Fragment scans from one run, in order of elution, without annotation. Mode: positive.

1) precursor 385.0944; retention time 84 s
# 70-100%
205.0289,229.0287,247.0392,265.0498
# 30-70%
145.0079,163.0182,175.0184,187.0184,203.0536,259.0393
# 10-30%
157.0078,217.0289,223.0392,241.0289,289.0501,307.0607,325.0707,356.9987

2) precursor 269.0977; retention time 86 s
# 70-100%
173.0549
# 30-70%
191.0654,221.0759
# 10-30%
136.0622
# 0-10%
104.9929,161.0547,174.0591,192.0687,222.0788

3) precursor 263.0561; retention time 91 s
# 70-100%
197.0925
# 30-70%
204.9649
# 10-30%
198.0959
# 0-10%
61.0127,85.0303,86.0983,101.0241,127.0393,130.0504,141.0661,142.9507,176.9698,181.0611,199.0718,202.9693,203.9687,261.0899,263.0544

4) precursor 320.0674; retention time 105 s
# 70-100%
180.9844,241.0119
# 30-70%
159.0067,162.9737,213.0174
# 10-30%
84.9604,195.0071,198.9950,247.0612,255.0831,301.0535
# 0-10%
105.0375,182.9799,219.0099,242.0148,243.0076,257.0634,320.0672

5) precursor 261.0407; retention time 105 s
# 70-100%
105.0375
# 30-70%
197.0927
# 10-30%
137.9548,155.9649,197.0425,199.9551,214.1075,259.0790,261.0404
# 0-10%
130.0504,145.0497,152.9518,154.9472,156.9628,181.9445,184.9402,200.9527,245.1021

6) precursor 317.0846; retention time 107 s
# 70-100%
180.9845,241.0119,317.0841
# 30-70%
159.0067,162.9737,213.0175
# 10-30%
159.0765,195.0070,247.0612,255.0835,301.0534
# 0-10%
84.9604,105.0377,157.0110,198.9949,219.0100,240.9888,315.1052

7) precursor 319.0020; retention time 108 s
# 70-100%
241.0117
# 30-70%
159.0067,162.9736,180.9844
# 10-30%
159.0764,213.0175,301.0533,317.0836
# 0-10%
84.9604,195.0071,198.9951,219.0098,240.9875,242.0142,247.0608,255.0835,259.0218,317.1204

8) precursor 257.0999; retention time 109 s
# 70-100%
178.9462,196.9568
# 30-70%
257.0997
# 10-30%
134.9564,150.9512,152.9514,152.9666,154.9671,161.0709,168.9617,184.0971,198.9566
# 0-10%
70.0661,157.0107,179.9480,180.9445,182.9446,197.9583

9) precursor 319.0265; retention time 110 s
# 70-100%
241.0117
# 30-70%
159.0067,162.9736,180.9845
# 10-30%
213.0175,301.0536,317.0837
# 0-10%
159.0763,195.0070,198.9951,219.0098,240.9879,242.0143,243.0084,247.0609,255.0834,259.0217,317.1205

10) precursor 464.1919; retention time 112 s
# 70-100%
221.1175
# 10-30%
151.0389,179.0343,222.1211,237.0847,258.9753,276.0756,446.1798
# 0-10%
79.0221,105.0376,117.0549,191.0233,202.0712,249.1128,259.0117,404.1683,429.1560,447.1872

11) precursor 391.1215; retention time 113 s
# 70-100%
149.0235,391.1204
# 10-30%
71.0866
# 0-10%
57.0710,70.0662,150.0269,151.0727,157.0107,166.0865,167.0338,231.9663,234.9944,253.0058,257.0999,263.1486,319.0639,326.1402,329.1203

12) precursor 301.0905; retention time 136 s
# 70-100%
253.1407
# 30-70%
151.0728
# 10-30%
254.1435,265.1407
# 0-10%
62.0195,152.0758,163.0727,165.0885,181.0835,211.1082,223.9436,261.1234,283.1514,301.0892

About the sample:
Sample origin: Fusarium fujikuroi
Acquired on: Q Exactive
This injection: treatment: conditioned medium of R. solanacearum GMI1000 (ralsolamycin producer); material: culture extract; medium: low-nitrogen ICI medium (6 mM NH4NO3)
Title: Fusarium
